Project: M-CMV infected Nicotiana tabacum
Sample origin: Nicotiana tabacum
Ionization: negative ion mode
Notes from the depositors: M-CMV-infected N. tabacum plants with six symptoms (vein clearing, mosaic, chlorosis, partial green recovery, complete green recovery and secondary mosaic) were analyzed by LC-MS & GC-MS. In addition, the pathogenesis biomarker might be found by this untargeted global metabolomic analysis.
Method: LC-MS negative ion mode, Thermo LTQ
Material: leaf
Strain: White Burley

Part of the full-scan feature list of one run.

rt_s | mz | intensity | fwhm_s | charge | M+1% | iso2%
347 | 513.4 | 3.2e3 | 2 | - | - | -
347 | 676.5 | 3.0e3 | 6 | - | - | -
347 | 794.6 | 2.3e3 | 4 | - | - | -
347 | 170.2 | 1.8e3 | 6 | - | - | -
347 | 815.5 | 1.4e3 | 3 | - | - | -
347 | 779.4 | 9.1e2 | 3 | - | - | -
347 | 364.5 | 6.4e3 | 2 | - | - | -
347 | 937.5 | 5.7e3 | 3 | 1 | 75 | -
347 | 910.2 | 5.6e3 | 3 | 1 | 55 | -
347 | 416.3 | 5.2e3 | 2 | - | - | -
347 | 666.3 | 5.1e3 | 11 | - | - | -
347 | 373.8 | 4.6e3 | 2 | - | - | -
347 | 936.5 | 4.3e3 | 3 | - | - | -
347 | 411.6 | 3.4e3 | 5 | - | - | -
347 | 597.7 | 3.3e3 | 6 | - | - | -
347 | 966.4 | 3.1e3 | 2 | - | - | -
347 | 913.6 | 2.5e3 | 3 | - | - | -
347 | 742.8 | 2.4e3 | 1 | - | - | -
347 | 114.1 | 2.2e3 | 25 | - | - | -
347 | 942.0 | 2.1e3 | 4 | - | - | -
347 | 479.6 | 1.9e3 | 11 | - | - | -
348 | 651.5 | 5.9e3 | 2 | - | - | -
348 | 703.6 | 5.3e3 | 2 | 1 | 57 | -
348 | 912.3 | 4.2e3 | 2 | - | - | -
348 | 453.5 | 4.1e3 | 2 | - | - | -
348 | 939.8 | 4.1e3 | 2 | - | - | -
348 | 676.1 | 3.9e3 | 4 | - | - | -
348 | 967.5 | 3.5e3 | 3 | - | - | -
348 | 896.3 | 3.5e3 | 14 | - | - | -
348 | 881.6 | 2.9e3 | 3 | - | - | -
348 | 881.0 | 2.6e3 | 5 | 1 | 87 | -
348 | 935.5 | 2.3e3 | 2 | - | - | -
348 | 100.1 | 2.1e3 | 3 | - | - | -
348 | 126.1 | 1.7e3 | 6 | - | - | -
348 | 410.5 | 1.7e3 | 4 | - | - | -
348 | 940.4 | 1.7e3 | 3 | - | - | -
348 | 670.4 | 5.6e3 | 2 | - | - | -
348 | 544.4 | 4.5e3 | 3 | - | - | -
348 | 690.7 | 4.3e3 | 3 | - | - | -
348 | 505.8 | 4.2e3 | 2 | - | - | -
348 | 412.3 | 3.0e3 | 4 | - | - | -
348 | 713.7 | 2.8e3 | 8 | - | - | -
348 | 259.3 | 2.8e3 | 2 | - | - | -
348 | 842.1 | 2.7e3 | 3 | - | - | -
348 | 365.5 | 2.7e3 | 2 | - | - | -
348 | 629.7 | 2.1e3 | 3 | - | - | -
348 | 503.5 | 2.1e3 | 3 | - | - | -
348 | 314.2 | 5.6e3 | 4 | - | - | -
348 | 418.5 | 5.5e3 | 21 | - | - | -
348 | 419.5 | 4.5e3 | 12 | - | - | -
348 | 587.7 | 3.6e3 | 7 | - | - | -
348 | 109.0 | 3.4e3 | 7 | - | - | -
348 | 823.5 | 3.3e3 | 3 | - | - | -
348 | 591.6 | 3.3e3 | 3 | - | - | -
348 | 806.3 | 3.0e3 | 3 | - | - | -
348 | 617.9 | 3.0e3 | 3 | - | - | -
348 | 545.6 | 3.0e3 | 15 | - | - | -
348 | 630.8 | 2.9e3 | 9 | - | - | -
348 | 424.7 | 2.7e3 | 3 | - | - | -
348 | 478.4 | 2.3e3 | 7 | - | - | -
349 | 854.3 | 6.6e3 | 10 | - | - | -
349 | 859.3 | 6.4e3 | 11 | - | - | -
349 | 396.3 | 5.2e3 | 2 | - | - | -
349 | 691.8 | 4.5e3 | 7 | - | - | -
349 | 683.9 | 3.4e3 | 5 | - | - | -
349 | 818.3 | 2.9e3 | 7 | - | - | -
349 | 294.3 | 2.8e3 | 3 | - | - | -
349 | 631.8 | 2.8e3 | 2 | - | - | -
349 | 656.7 | 2.7e3 | 4 | - | - | -
349 | 725.4 | 2.6e3 | 6 | - | - | -
349 | 782.5 | 2.6e3 | 5 | - | - | -
349 | 894.5 | 2.3e3 | 6 | - | - | -
349 | 614.8 | 2.1e3 | 9 | - | - | -
349 | 111.0 | 2.1e3 | 5 | - | - | -
349 | 353.8 | 1.8e3 | 4 | - | - | -
349 | 193.2 | 1.8e3 | 8 | - | - | -
349 | 535.6 | 1.7e3 | 3 | - | - | -
349 | 379.3 | 1.6e3 | 11 | - | - | -
349 | 738.8 | 1.5e3 | 4 | - | - | -
349 | 998.1 | 1.3e3 | 3 | - | - | -
349 | 933.7 | 1.2e3 | 6 | - | - | -
349 | 658.8 | 6.4e3 | 4 | - | - | -
349 | 343.4 | 5.4e3 | 5 | - | - | -
349 | 853.9 | 5.3e3 | 5 | - | - | -
349 | 905.1 | 4.5e3 | 3 | - | - | -
349 | 907.8 | 4.1e3 | 4 | - | - | -
349 | 731.3 | 4.1e3 | 4 | - | - | -
349 | 793.6 | 3.2e3 | 3 | - | - | -
349 | 778.1 | 2.6e3 | 3 | - | - | -
349 | 303.4 | 2.4e3 | 9 | - | - | -
349 | 912.8 | 2.3e3 | 3 | - | - | -
349 | 489.3 | 2.0e3 | 4 | - | - | -
350 | 902.8 | 5.2e3 | 2 | - | - | -
350 | 931.8 | 4.6e3 | 3 | - | - | -
350 | 843.6 | 4.4e3 | 5 | - | - | -
350 | 689.5 | 4.0e3 | 12 | 1 | 62 | -
350 | 900.8 | 3.0e3 | 3 | - | - | -
350 | 864.1 | 2.7e3 | 3 | - | - | -
350 | 657.3 | 2.6e3 | 3 | - | - | -
350 | 617.4 | 2.2e3 | 7 | - | - | -
350 | 522.8 | 1.8e3 | 3 | - | - | -
350 | 757.8 | 1.6e3 | 3 | - | - | -
350 | 439.7 | 1.5e3 | 3 | - | - | -
350 | 917.8 | 1.4e3 | 4 | - | - | -
350 | 497.4 | 1.3e3 | 4 | - | - | -
350 | 852.3 | 1.2e3 | 5 | - | - | -
350 | 801.8 | 6.2e3 | 3 | 1 | 31 | -
350 | 867.6 | 5.5e3 | 8 | - | - | -
350 | 640.1 | 4.6e3 | 5 | - | - | -
350 | 381.1 | 4.3e3 | 3 | - | - | -
350 | 905.6 | 3.9e3 | 3 | - | - | -
350 | 330.2 | 3.4e3 | 2 | - | - | -
350 | 918.2 | 2.6e3 | 5 | - | - | -
350 | 608.8 | 2.2e3 | 11 | - | - | -
350 | 901.4 | 2.2e3 | 3 | - | - | -
350 | 175.1 | 2.1e3 | 12 | - | - | -
350 | 326.6 | 1.7e3 | 3 | - | - | -
350 | 890.3 | 1.7e3 | 3 | - | - | -
350 | 220.3 | 1.6e3 | 5 | - | - | -
350 | 203.2 | 1.6e3 | 2 | - | - | -
350 | 549.7 | 1.5e3 | 6 | - | - | -
350 | 744.0 | 1.5e3 | 4 | - | - | -
350 | 731.7 | 6.2e3 | 6 | - | - | -
350 | 641.3 | 5.3e3 | 4 | - | - | -
350 | 642.6 | 5.0e3 | 4 | - | - | -
350 | 903.7 | 4.8e3 | 4 | - | - | -
350 | 688.1 | 4.7e3 | 3 | - | - | -
350 | 374.3 | 4.0e3 | 6 | - | - | -
350 | 776.8 | 3.6e3 | 4 | - | - | -
350 | 671.5 | 3.0e3 | 9 | - | - | -
350 | 312.9 | 2.9e3 | 2 | - | - | -
350 | 684.9 | 2.2e3 | 10 | 1 | 55 | -
350 | 698.7 | 1.5e3 | 7 | - | - | -
351 | 712.6 | 3.3e3 | 6 | - | - | -
351 | 677.1 | 2.4e3 | 7 | - | - | -
351 | 929.9 | 2.3e3 | 2 | - | - | -
351 | 432.8 | 2.3e3 | 5 | - | - | -
351 | 706.7 | 2.3e3 | 3 | - | - | -
351 | 132.3 | 2.2e3 | 5 | - | - | -
351 | 538.6 | 1.7e3 | 10 | - | - | -
351 | 590.8 | 1.6e3 | 2 | - | - | -
351 | 311.4 | 6.5e3 | 4 | - | - | -
351 | 392.7 | 4.9e3 | 11 | - | - | -
351 | 694.7 | 4.3e3 | 9 | - | - | -
351 | 507.6 | 3.9e3 | 8 | - | - | -
351 | 692.4 | 3.6e3 | 8 | - | - | -
351 | 701.7 | 3.4e3 | 4 | 1 | 72 | -
351 | 428.1 | 2.5e3 | 3 | - | - | -
351 | 729.7 | 2.4e3 | 6 | - | - | -
351 | 895.6 | 2.3e3 | 3 | - | - | -
351 | 201.2 | 1.7e3 | 21 | - | - | -
351 | 788.8 | 1.7e3 | 4 | - | - | -
351 | 551.7 | 1.3e3 | 2 | - | - | -
352 | 666.8 | 6.3e3 | 7 | - | - | -
352 | 375.3 | 4.4e3 | 7 | 1 | 33 | -
352 | 909.8 | 3.5e3 | 3 | - | - | -
352 | 431.4 | 3.2e3 | 7 | - | - | -
352 | 778.5 | 2.2e3 | 4 | - | - | -
352 | 715.0 | 2.0e3 | 12 | - | - | -
352 | 625.7 | 2.0e3 | 7 | - | - | -
352 | 857.5 | 1.9e3 | 6 | - | - | -
352 | 466.5 | 1.2e3 | 4 | - | - | -
352 | 871.7 | 5.3e3 | 4 | - | - | -
352 | 352.8 | 4.8e3 | 5 | - | - | -
352 | 691.2 | 4.0e3 | 8 | - | - | -
352 | 711.6 | 2.7e3 | 7 | - | - | -
352 | 932.9 | 2.4e3 | 9 | - | - | -
352 | 609.8 | 2.2e3 | 3 | - | - | -
352 | 553.3 | 2.1e3 | 5 | - | - | -
352 | 616.6 | 2.1e3 | 3 | - | - | -
352 | 349.3 | 2.1e3 | 5 | - | - | -
352 | 409.8 | 2.1e3 | 3 | - | - | -
352 | 430.1 | 1.7e3 | 4 | - | - | -
352 | 628.5 | 1.4e3 | 2 | - | - | -
353 | 595.4 | 5.6e3 | 4 | - | - | -
353 | 639.2 | 5.4e3 | 6 | - | - | -
353 | 864.3 | 4.1e3 | 18 | 1 | 39 | -
353 | 689.1 | 3.7e3 | 11 | - | - | -
353 | 806.0 | 3.0e3 | 3 | - | - | -
353 | 855.2 | 2.9e3 | 8 | - | - | -
353 | 612.1 | 2.5e3 | 4 | - | - | -
353 | 626.9 | 2.2e3 | 2 | - | - | -
353 | 409.1 | 2.1e3 | 3 | - | - | -
353 | 465.5 | 1.7e3 | 6 | - | - | -
353 | 722.8 | 1.7e3 | 7 | - | - | -
353 | 323.4 | 1.5e3 | 12 | - | - | -
353 | 493.5 | 1.4e3 | 3 | - | - | -
353 | 603.3 | 9.6e2 | 4 | - | - | -
353 | 664.3 | 6.1e3 | 6 | - | - | -
353 | 929.6 | 3.8e3 | 2 | 1 | 83 | -
353 | 491.3 | 3.7e3 | 2 | - | - | -
353 | 682.6 | 3.3e3 | 9 | 1 | 63 | -
353 | 591.6 | 2.4e3 | 5 | - | - | -
353 | 198.2 | 2.3e3 | 21 | - | - | -
353 | 787.7 | 2.3e3 | 7 | - | - | -
353 | 389.0 | 2.2e3 | 5 | - | - | -
353 | 249.3 | 1.5e3 | 9 | - | - | -
353 | 767.6 | 1.2e3 | 3 | - | - | -
353 | 783.7 | 1.2e3 | 5 | - | - | -
353 | 108.0 | 8.0e2 | 2 | - | - | -
